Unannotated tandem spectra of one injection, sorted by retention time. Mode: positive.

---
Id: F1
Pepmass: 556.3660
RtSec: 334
ions:
  551.8137: 46
  542.2526: 56
  540.3349: 38
  539.3354: 48
  538.3649: 42
  538.3237: 58
  516.4038: 50
  515.4092: 100
  514.2810: 42
  160.0791: 44

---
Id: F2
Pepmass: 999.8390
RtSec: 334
ions:
  982.4559: 20
  965.5778: 13
  933.5110: 19
  608.1628: 13
  607.1772: 15
  607.1463: 33
  606.1611: 100
  574.2363: 13
  402.1473: 13
  377.3181: 27

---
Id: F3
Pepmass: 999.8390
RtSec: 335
ions:
  984.6024: 21
  982.5710: 18
  982.4841: 33
  967.5860: 19
  607.1500: 29
  606.1628: 100
  549.5295: 18
  478.2277: 18
  377.3231: 33
  315.2223: 19

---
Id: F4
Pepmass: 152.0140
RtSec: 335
ions:
  115.0546: 100
  114.0464: 63

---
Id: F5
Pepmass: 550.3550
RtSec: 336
ions:
  512.2487: 21
  511.2392: 49
  510.2469: 100
  509.3006: 44
  509.2788: 52
  437.2437: 20
  394.3193: 24
  376.3092: 28
  375.3073: 44
  276.1592: 31

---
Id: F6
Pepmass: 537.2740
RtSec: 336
ions:
  520.2744: 23
  497.2906: 65
  497.2724: 24
  426.2244: 27
  424.2091: 37
  340.3206: 62
  278.1614: 100
  260.1497: 44
  184.0741: 77
  166.0880: 33

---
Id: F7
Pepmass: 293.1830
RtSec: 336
ions:
  293.1869: 29
  279.1133: 76
  277.1955: 15
  269.1295: 15
  251.1751: 16
  251.1146: 53
  237.1585: 19
  221.1316: 15
  195.0561: 100
  185.1348: 19

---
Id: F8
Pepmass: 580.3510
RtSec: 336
ions:
  565.3058: 37
  562.3987: 42
  542.3019: 37
  540.3027: 58
  539.3014: 39
  538.2291: 32
  536.3029: 100
  481.0761: 38
  474.9934: 32
  376.3013: 31

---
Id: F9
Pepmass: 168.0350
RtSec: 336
ions:
  166.0752: 38
  165.0715: 24
  156.0943: 26
  154.0782: 52
  153.0686: 97
  152.0614: 32
  143.0882: 36
  141.0726: 47
  127.0556: 100
  84.9396: 33

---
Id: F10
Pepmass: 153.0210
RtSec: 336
ions:
  151.0561: 77
  141.0677: 34
  138.9761: 25
  129.0730: 53
  127.0592: 32
  115.9638: 88
  115.0518: 100
  114.0506: 37
  113.9683: 38
  91.0124: 22

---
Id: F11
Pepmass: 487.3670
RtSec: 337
ions:
  470.3683: 15
  469.3784: 10
  161.0794: 11
  160.0761: 100

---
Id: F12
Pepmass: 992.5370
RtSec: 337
ions:
  990.5642: 52
  580.1452: 39
  555.1644: 32
  554.1640: 73
  395.3288: 46
  378.3224: 32
  377.3201: 100
  375.3051: 40
  331.0813: 67
  272.0915: 44

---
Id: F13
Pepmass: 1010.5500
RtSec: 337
ions:
  598.1570: 53
  580.1530: 50
  554.1683: 95
  395.3306: 99
  377.3216: 98
  375.3040: 77
  331.0831: 100
  330.1309: 58
  287.1317: 50
  272.0937: 69

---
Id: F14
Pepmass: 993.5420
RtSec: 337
ions:
  991.5774: 64
  581.1682: 60
  570.1589: 39
  563.1589: 42
  554.1664: 44
  395.3334: 100
  377.3173: 73
  375.3037: 84
  332.0849: 41
  272.0949: 60

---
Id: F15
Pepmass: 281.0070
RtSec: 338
ions:
  268.9940: 7
  268.9720: 8
  268.0014: 19
  266.9987: 100
  265.0934: 8
  263.1410: 8
  250.9710: 9
  227.1194: 8
  202.0503: 22
  201.0438: 9

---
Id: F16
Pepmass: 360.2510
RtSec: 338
ions:
  343.0169: 58
  342.2665: 65
  342.0192: 84
  341.0240: 72
  319.1421: 72
  318.1812: 100
  317.2434: 57
  317.1728: 79
  301.1978: 87
  279.1089: 74

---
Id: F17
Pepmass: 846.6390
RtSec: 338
ions:
  828.4650: 14
  820.4194: 13
  627.2230: 13
  566.2709: 15
  425.1823: 12
  378.3241: 12
  360.2748: 100
  342.2672: 31
  332.1456: 16
  192.1161: 13

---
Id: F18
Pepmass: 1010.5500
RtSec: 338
ions:
  993.4794: 34
  977.5710: 42
  880.4641: 28
  720.2690: 34
  580.1498: 53
  520.1738: 34
  377.3228: 100
  312.1185: 31
  293.2221: 30
  253.1417: 31

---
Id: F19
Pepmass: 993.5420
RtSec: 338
ions:
  991.5762: 98
  963.5601: 39
  599.1515: 50
  598.1626: 89
  570.1569: 100
  396.3260: 38
  378.3158: 44
  377.3182: 42
  376.3091: 42
  166.0517: 69

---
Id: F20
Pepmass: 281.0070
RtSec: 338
ions:
  267.1323: 24
  266.9991: 100
  265.0944: 55
  250.9692: 21
  239.9113: 26
  237.1002: 45
  227.1201: 24
  223.1138: 21
  213.8876: 20
  202.0451: 75

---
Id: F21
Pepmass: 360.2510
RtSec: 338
ions:
  341.0142: 50
  321.1112: 48
  319.1336: 48
  319.0909: 63
  314.2686: 70
  296.2538: 100
  279.1159: 54
  251.1152: 91
  247.1438: 69
  133.1010: 58

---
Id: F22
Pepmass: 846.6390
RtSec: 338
ions:
  831.4044: 100
  829.5215: 30
  813.3947: 50
  770.1497: 50
  665.2712: 46
  616.7971: 30
  549.2333: 32
  377.3194: 30
  342.2650: 42
  311.1640: 35

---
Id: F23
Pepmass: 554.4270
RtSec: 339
ions:
  341.3248: 21
  340.3216: 100
  283.2630: 11

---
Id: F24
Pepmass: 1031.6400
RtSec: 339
ions:
  971.5505: 11
  803.4387: 19
  665.3865: 14
  639.1528: 32
  638.1484: 100
  636.1871: 10
  617.3106: 20
  538.1022: 19
  538.0759: 11
  389.1792: 11

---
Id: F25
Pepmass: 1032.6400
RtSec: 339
ions:
  971.5591: 9
  803.4416: 18
  639.1542: 34
  638.1493: 100
  636.1884: 16
  620.1404: 11
  618.3176: 8
  617.3143: 24
  538.0971: 36
  389.1795: 19

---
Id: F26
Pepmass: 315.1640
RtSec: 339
ions:
  313.0247: 41
  311.0263: 100
  309.0150: 19
  299.1706: 10
  244.9990: 16
  234.0698: 11
  210.9894: 14
  208.9963: 24
  166.9801: 10
  81.0679: 12

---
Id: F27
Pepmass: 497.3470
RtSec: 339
ions:
  482.3834: 100
  481.3679: 4
  480.3677: 14
  470.3466: 5
  465.2872: 6
  438.3152: 4
  437.3039: 5
  236.1494: 46

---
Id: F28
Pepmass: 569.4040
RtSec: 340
ions:
  554.2373: 44
  552.3918: 43
  551.4061: 52
  529.3205: 76
  527.3007: 41
  406.2111: 43
  295.1690: 100
  277.1606: 49
  239.1444: 49
  69.0647: 46

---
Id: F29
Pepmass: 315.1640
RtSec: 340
ions:
  315.1604: 100
  313.0212: 27
  311.0261: 45
  277.1071: 24
  273.0826: 17
  231.0265: 16
  221.0481: 24
  211.0914: 22
  208.9931: 15
  97.0620: 18

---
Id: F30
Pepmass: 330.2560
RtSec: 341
ions:
  312.2863: 100
  299.1728: 29

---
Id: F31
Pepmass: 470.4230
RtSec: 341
ions:
  413.3840: 5
  398.1887: 11
  370.3579: 17
  369.3564: 100
  368.3512: 27
  329.3242: 13
  328.3242: 4
  312.2978: 24
  311.2946: 10
  279.1150: 8

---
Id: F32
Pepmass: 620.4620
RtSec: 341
ions:
  575.2703: 100

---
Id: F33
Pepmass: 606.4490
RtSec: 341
ions:
  590.3105: 11
  588.4413: 14
  576.3112: 28
  575.3089: 100
  559.2894: 14
  558.2843: 48
  330.2983: 12
  330.2146: 10
  300.1570: 9
  299.1483: 15

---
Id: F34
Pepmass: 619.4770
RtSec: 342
ions:
  619.6873: 1
  619.5631: 1
  619.4838: 100
  619.3906: 1
  618.4650: 2
  618.3867: 1
  618.3341: 1

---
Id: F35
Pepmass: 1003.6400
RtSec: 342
ions:
  612.1724: 26
  594.1620: 47
  568.1830: 100
  395.3305: 46
  377.3215: 57
  375.3035: 31
  344.1493: 20
  331.0827: 41
  286.1065: 49
  251.1807: 18

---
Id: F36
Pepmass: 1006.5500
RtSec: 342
ions:
  612.1701: 21
  594.1600: 39
  569.1797: 37
  568.1819: 100
  395.3308: 47
  377.3206: 64
  375.3042: 35
  344.1487: 25
  331.0805: 39
  286.1071: 44

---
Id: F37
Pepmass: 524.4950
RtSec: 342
ions:
  507.2685: 11
  506.3366: 10
  483.3058: 24
  482.3605: 10
  482.2970: 42
  411.2322: 12
  184.0740: 100
  170.1549: 29
  166.0835: 14
  160.0794: 24

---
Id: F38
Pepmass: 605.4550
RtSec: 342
ions:
  605.4630: 100
  591.1407: 4
  588.3875: 4
  575.3096: 12
  574.2927: 6
  573.2938: 17
  558.2830: 6
  556.2745: 12
  524.2120: 6
  338.0151: 4

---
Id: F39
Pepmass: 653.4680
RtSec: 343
ions:
  653.4691: 100
  635.4227: 1
  634.4689: 1
  610.1663: 2
  609.1550: 2
  592.1534: 3
  591.1518: 5
  522.0732: 3
  521.0693: 8
  503.0605: 1

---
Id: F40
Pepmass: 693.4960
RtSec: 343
ions:
  693.4899: 100
  675.4713: 1
  674.4792: 1
  652.1599: 2
  604.2153: 1
  601.2697: 1
  586.2156: 1
  574.2724: 1
  521.2133: 1
  184.0741: 3

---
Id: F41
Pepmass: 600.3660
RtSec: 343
ions:
  600.3647: 100
  554.3660: 51
  515.3513: 60
  493.2704: 79
  487.3588: 59
  441.3119: 56
  348.1819: 59
  297.1834: 46
  133.0851: 59
  89.0598: 98

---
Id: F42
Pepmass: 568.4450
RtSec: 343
ions:
  394.3683: 4
  369.3562: 29
  368.3548: 100
  311.2952: 11
  123.1174: 5

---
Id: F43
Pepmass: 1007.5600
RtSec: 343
ions:
  612.1700: 40
  594.1597: 70
  568.1807: 95
  395.3308: 81
  378.3239: 38
  377.3174: 100
  375.3044: 54
  344.1485: 41
  331.0819: 82
  286.1073: 97

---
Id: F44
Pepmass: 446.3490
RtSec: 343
ions:
  431.3463: 20
  430.2621: 11
  427.3259: 21
  408.2237: 27
  407.2240: 100
  406.1723: 9
  405.1551: 12
  405.1160: 10
  404.1548: 9
  327.2091: 13

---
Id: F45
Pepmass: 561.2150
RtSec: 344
ions:
  545.2289: 27
  544.3653: 27
  542.3254: 29
  532.3568: 71
  531.3580: 100
  523.3005: 49
  521.2957: 31
  514.3504: 27
  488.3414: 31
  284.1266: 32

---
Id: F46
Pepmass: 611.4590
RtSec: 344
ions:
  594.1535: 21
  570.2617: 25
  368.3507: 100
  331.0764: 32
  309.1820: 25
  277.1578: 40
  249.1664: 21
  249.0755: 25
  231.0630: 21
  191.0343: 28

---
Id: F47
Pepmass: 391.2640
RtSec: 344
ions:
  374.2277: 26
  373.2870: 47
  350.2671: 33
  311.2958: 100
  267.1758: 23
  265.1583: 30
  213.1647: 41
  211.1485: 66
  183.1163: 56
  128.1055: 34

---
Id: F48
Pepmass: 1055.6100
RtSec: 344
ions:
  595.1565: 39
  594.1591: 100
  584.1776: 71
  569.1854: 48
  568.1648: 27
  394.3213: 49
  269.1894: 31
  151.1107: 54
  133.1067: 35
  109.1016: 67

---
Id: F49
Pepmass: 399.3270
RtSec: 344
ions:
  382.3651: 31
  382.3434: 30
  381.3525: 100
  361.2825: 24
  317.1772: 43
  279.1139: 26
  226.0314: 24
  145.1001: 34
  109.0653: 55
  97.0666: 53

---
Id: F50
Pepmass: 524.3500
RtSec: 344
ions:
  509.3683: 35
  508.3977: 100
  507.3643: 35
  495.3096: 46
  483.2394: 41
  480.4041: 32
  264.1815: 81
  202.0859: 42
  200.1625: 40
  184.0738: 95

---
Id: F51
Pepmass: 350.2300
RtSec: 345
ions:
  319.2457: 33
  318.2431: 100
  279.1121: 4
  276.1935: 9
  275.1883: 20
  262.1795: 15
  251.1183: 7
  221.1339: 6
  220.1333: 73
  218.1506: 4

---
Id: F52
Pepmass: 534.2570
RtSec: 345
ions:
  495.3121: 27
  450.1901: 29
  439.2533: 38
  438.2294: 100
  437.2383: 42
  423.2261: 52
  395.2327: 31
  279.0028: 35
  166.0847: 44
  137.0606: 31

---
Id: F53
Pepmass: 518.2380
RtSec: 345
ions:
  480.3172: 21
  479.3119: 100
  450.1987: 6
  423.2247: 5
  381.2183: 5

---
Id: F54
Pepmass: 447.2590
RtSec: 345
ions:
  434.0943: 65
  432.1917: 45
  430.3061: 54
  429.2983: 76
  409.3092: 71
  409.2398: 65
  407.2290: 100
  406.1771: 75
  401.3021: 57
  286.1470: 63

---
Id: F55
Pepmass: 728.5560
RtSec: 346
ions:
  713.4402: 27
  711.4237: 31
  710.5273: 33
  698.4828: 30
  451.3502: 31
  392.2751: 34
  351.1169: 100
  337.2717: 43
  334.0908: 50
  96.0433: 29

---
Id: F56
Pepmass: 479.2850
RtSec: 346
ions:
  465.2993: 100
  463.2385: 7
  462.2874: 7
  461.3069: 15
  441.2344: 8
  441.2003: 14
  439.2036: 10
  438.2185: 9
  399.2067: 11
  284.1566: 7

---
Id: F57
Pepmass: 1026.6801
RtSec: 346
ions:
  635.1664: 23
  634.1545: 100
  595.1699: 13
  577.1074: 12
  467.3150: 17
  396.3412: 12
  377.3126: 20
  373.2870: 13
  151.1142: 17
  109.0980: 16

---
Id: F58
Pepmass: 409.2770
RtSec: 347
ions:
  392.3026: 28
  391.2987: 81
  381.3147: 13
  373.2881: 12
  268.1782: 15
  267.1743: 100
  191.1064: 13
  187.1119: 51
  175.1126: 51
  173.0955: 33

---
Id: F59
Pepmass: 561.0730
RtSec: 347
ions:
  435.2607: 15
  395.3267: 24
  394.3233: 54
  376.3076: 36
  375.3036: 100
  361.2923: 12
  314.2587: 8
  269.1913: 8
  268.1828: 29
  244.1796: 9

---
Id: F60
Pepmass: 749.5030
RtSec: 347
ions:
  707.4849: 8
  706.4886: 19
  637.4182: 9
  636.4185: 48
  635.4466: 23
  635.4141: 100
  619.4067: 5
  618.3910: 18
  373.1715: 7
  368.3472: 6

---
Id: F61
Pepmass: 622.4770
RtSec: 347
ions:
  622.4835: 100
  606.4713: 2
  606.3434: 1
  605.4624: 5
  605.3994: 1
  604.4736: 2
  593.4525: 1
  577.3948: 1
  517.1906: 1
  266.1193: 1

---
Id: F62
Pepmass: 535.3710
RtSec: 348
ions:
  497.3251: 100

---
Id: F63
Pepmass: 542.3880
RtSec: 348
ions:
  500.3937: 8
  482.3835: 11
  279.1624: 11
  278.1601: 100
  261.1518: 5
  260.1495: 40
  236.1495: 7
  144.1018: 6

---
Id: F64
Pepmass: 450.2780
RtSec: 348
ions:
  433.2872: 6
  431.3091: 7
  411.1987: 6
  410.1947: 12
  409.1915: 50
  329.3251: 22
  328.3210: 100
  312.2982: 15
  311.2953: 98
  62.0593: 4

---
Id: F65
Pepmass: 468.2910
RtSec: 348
ions:
  453.3204: 65
  451.3393: 48
  428.2219: 43
  427.2358: 58
  424.3597: 40
  410.3205: 89
  384.2723: 50
  368.3514: 38
  324.2506: 97
  160.0765: 100

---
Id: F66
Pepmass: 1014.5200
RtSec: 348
ions:
  622.1396: 5
  621.1426: 30
  620.1385: 100
  602.1272: 16
  521.0904: 14
  520.0859: 62

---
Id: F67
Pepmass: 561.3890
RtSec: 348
ions:
  490.3479: 12
  477.3200: 82
  395.3260: 24
  394.3219: 74
  377.3203: 12
  376.3101: 41
  375.3051: 100
  361.2901: 20
  314.2622: 14
  268.1844: 22

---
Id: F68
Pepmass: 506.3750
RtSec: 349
ions:
  468.3324: 27
  467.3279: 100
  466.2986: 6
  465.2963: 16
  464.2859: 4
  447.2881: 5

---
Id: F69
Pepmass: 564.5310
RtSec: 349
ions:
  550.3875: 23
  523.3065: 20
  490.3373: 17
  478.3317: 19
  477.3160: 100
  434.0867: 17
  395.3291: 18
  394.3198: 23
  375.3023: 64
  300.2891: 16

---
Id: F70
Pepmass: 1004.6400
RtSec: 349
ions:
  1002.5688: 74
  944.5593: 13
  943.5530: 33
  804.4374: 12
  803.4410: 36
  799.4423: 21
  576.3062: 23
  575.3027: 100
  566.1639: 12
  371.1687: 15

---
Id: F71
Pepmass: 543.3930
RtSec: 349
ions:
  509.3765: 8
  506.2929: 9
  505.2921: 98
  500.3939: 7
  482.3839: 12
  279.1629: 15
  278.1592: 100
  260.1490: 42
  236.1495: 9
  144.1020: 7

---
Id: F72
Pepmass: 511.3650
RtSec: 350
ions:
  495.3617: 9
  494.3811: 21
  494.3556: 10
  493.3793: 34
  440.3361: 13
  439.3314: 38
  380.3877: 24
  273.1942: 20
  161.0806: 10
  160.0757: 100

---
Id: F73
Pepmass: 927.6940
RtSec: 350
ions:
  484.3100: 10
  483.3068: 21
  469.3378: 6
  468.3368: 21
  467.3331: 100
  466.3336: 7

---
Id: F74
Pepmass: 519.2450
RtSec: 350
ions:
  481.2903: 87
  480.3191: 46
  480.2773: 48
  479.3236: 98
  479.2941: 77
  479.2709: 97
  477.2895: 43
  424.2309: 45
  423.2314: 78
  381.2157: 100

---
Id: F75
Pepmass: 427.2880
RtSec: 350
ions:
  410.3157: 34
  409.3066: 100
  408.2957: 77
  392.3043: 23
  391.3030: 24
  380.3022: 27
  302.1799: 28
  301.1827: 61
  300.1672: 26
  285.1857: 39

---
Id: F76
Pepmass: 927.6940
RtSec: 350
ions:
  484.3221: 17
  484.3051: 13
  483.3105: 34
  476.2868: 11
  468.3255: 21
  467.3332: 100
  379.3333: 33
  317.1729: 13
  271.2409: 15
  151.1479: 12

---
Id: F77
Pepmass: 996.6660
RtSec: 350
ions:
  622.2303: 43
  620.2030: 27
  603.1662: 42
  548.1472: 33
  366.0802: 47
  169.1242: 53
  151.1116: 100
  133.0984: 45
  127.1143: 36
  123.1175: 76

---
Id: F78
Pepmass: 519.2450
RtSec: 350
ions:
  519.2462: 38
  481.2855: 54
  479.3134: 99
  479.2719: 56
  425.2413: 42
  424.2270: 29
  423.2284: 66
  381.2198: 100
  368.2213: 27
  184.0734: 31

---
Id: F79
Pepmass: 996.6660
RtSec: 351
ions:
  557.2571: 41
  548.1518: 45
  463.3059: 34
  201.1484: 43
  187.1361: 38
  152.1197: 44
  151.1117: 37
  133.1028: 86
  123.1191: 40
  109.1022: 100

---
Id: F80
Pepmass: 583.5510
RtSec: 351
ions:
  565.5330: 12
  382.3673: 10
  185.1734: 11
  184.1699: 100

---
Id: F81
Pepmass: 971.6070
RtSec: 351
ions:
  969.5402: 84
  911.5236: 30
  856.4401: 34
  804.4465: 31
  803.4349: 100
  802.4258: 29
  768.4310: 36
  767.4196: 31
  575.3082: 69
  573.2875: 25

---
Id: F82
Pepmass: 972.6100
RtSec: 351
ions:
  970.5361: 34
  911.5231: 24
  804.4442: 28
  803.4343: 79
  767.4181: 15
  743.4190: 10
  576.2990: 13
  575.3023: 100
  371.1719: 22
  135.0445: 14

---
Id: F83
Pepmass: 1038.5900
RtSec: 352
ions:
  612.1779: 66
  576.1546: 41
  516.1192: 71
  499.0933: 43
  395.3298: 45
  377.3173: 100
  375.3084: 33
  266.1010: 33
  231.0664: 40
  208.0613: 37

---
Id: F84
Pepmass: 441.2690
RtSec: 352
ions:
  401.3694: 7
  400.3651: 40
  399.3623: 100
  381.3517: 7
  109.0644: 4
  97.0651: 5

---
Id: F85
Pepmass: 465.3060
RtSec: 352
ions:
  448.3295: 35
  447.3273: 100
  401.3216: 30
  368.3504: 26
  341.2088: 31
  339.1932: 36
  323.1974: 27
  321.1852: 32
  277.1926: 25
  144.0816: 22

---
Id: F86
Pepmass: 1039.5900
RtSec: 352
ions:
  953.4494: 8
  648.1687: 100
  616.1403: 13
  613.1754: 10
  594.1594: 13
  577.1503: 9
  487.2426: 9
  395.3316: 9
  377.3265: 11
  331.0794: 9

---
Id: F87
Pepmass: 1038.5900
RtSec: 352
ions:
  1038.5901: 59
  594.1600: 100
  578.1586: 29
  577.1464: 28
  576.1441: 51
  395.3369: 21
  394.3183: 54
  378.3344: 23
  377.3260: 39
  375.3024: 45

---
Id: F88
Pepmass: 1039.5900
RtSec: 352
ions:
  1039.5948: 11
  648.1669: 100
  616.1395: 12
  594.1677: 6
  577.1459: 7
  405.2003: 8
  395.3291: 9
  378.3152: 8
  370.1013: 7
  352.2522: 8

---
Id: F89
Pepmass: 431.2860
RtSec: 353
ions:
  415.3084: 6
  414.3077: 29
  413.3061: 100
  396.2997: 17
  395.2929: 43
  371.2949: 19
  367.2995: 6
  289.1828: 7
  271.1689: 12
  253.1610: 7

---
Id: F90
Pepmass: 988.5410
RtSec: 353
ions:
  595.1613: 28
  594.1594: 100
  593.1442: 13
  576.1524: 21
  394.3185: 13
  377.3197: 19
  375.3056: 20
  327.0851: 15
  180.0663: 25
  154.0869: 13

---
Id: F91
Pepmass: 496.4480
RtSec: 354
ions:
  481.3711: 20
  481.2954: 14
  480.3680: 100
  455.3065: 15
  454.2957: 20
  396.3809: 30
  371.2210: 17
  369.2003: 44
  325.2128: 12
  236.1488: 50

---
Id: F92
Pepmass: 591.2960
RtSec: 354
ions:
  591.3038: 100
  573.2932: 12
  561.2922: 9
  560.2811: 9
  559.2784: 26
  408.2140: 8
  299.1477: 7
  298.1409: 12
  297.1341: 7
  284.1252: 5

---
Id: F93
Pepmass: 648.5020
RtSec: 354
ions:
  648.5051: 100
  631.4713: 2
  631.3701: 2
  607.3556: 3
  535.0879: 2
  353.2282: 2
  273.1675: 2
  272.1653: 8
  264.2692: 2
  235.1515: 2

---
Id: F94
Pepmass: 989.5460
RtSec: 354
ions:
  605.2089: 19
  595.1647: 52
  594.1602: 100
  576.1509: 18
  548.1522: 20
  394.3255: 17
  377.3231: 19
  375.3022: 23
  327.0857: 18
  180.0651: 36

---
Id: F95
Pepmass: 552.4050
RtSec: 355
ions:
  538.2766: 34
  513.3193: 21
  512.3080: 38
  511.3078: 100
  374.7589: 14
  374.2571: 25
  180.1021: 17
  170.1537: 44

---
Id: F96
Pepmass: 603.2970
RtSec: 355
ions:
  603.3042: 49
  586.2766: 10
  573.2900: 22
  572.2811: 34
  571.2778: 100
  556.2631: 14
  555.2532: 26
  554.2511: 76
  503.2159: 15
  297.1333: 16

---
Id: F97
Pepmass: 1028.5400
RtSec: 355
ions:
  636.1584: 6
  635.1567: 30
  634.1530: 100
  617.1468: 8
  616.1426: 24
  521.0878: 17
  520.0854: 66

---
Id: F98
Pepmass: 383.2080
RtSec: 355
ions:
  344.0153: 8
  343.0157: 34
  342.0185: 46
  341.0175: 100
  326.9687: 15
  325.9857: 5
  324.9856: 12
  73.0465: 4

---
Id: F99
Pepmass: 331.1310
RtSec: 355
ions:
  331.1339: 31
  316.1408: 11
  303.0523: 15
  289.0793: 13
  277.1896: 13
  276.1963: 100
  232.1669: 20
  220.1307: 35
  199.0245: 11
  171.0000: 14

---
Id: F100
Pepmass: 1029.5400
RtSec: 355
ions:
  636.1592: 9
  635.1569: 42
  634.1532: 100
  617.1449: 10
  616.1431: 30
  521.0883: 21
  520.0858: 81

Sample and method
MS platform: Xevo TQ MS
This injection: run type: pooled QC
Study: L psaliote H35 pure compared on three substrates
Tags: Hyperparasite fungi
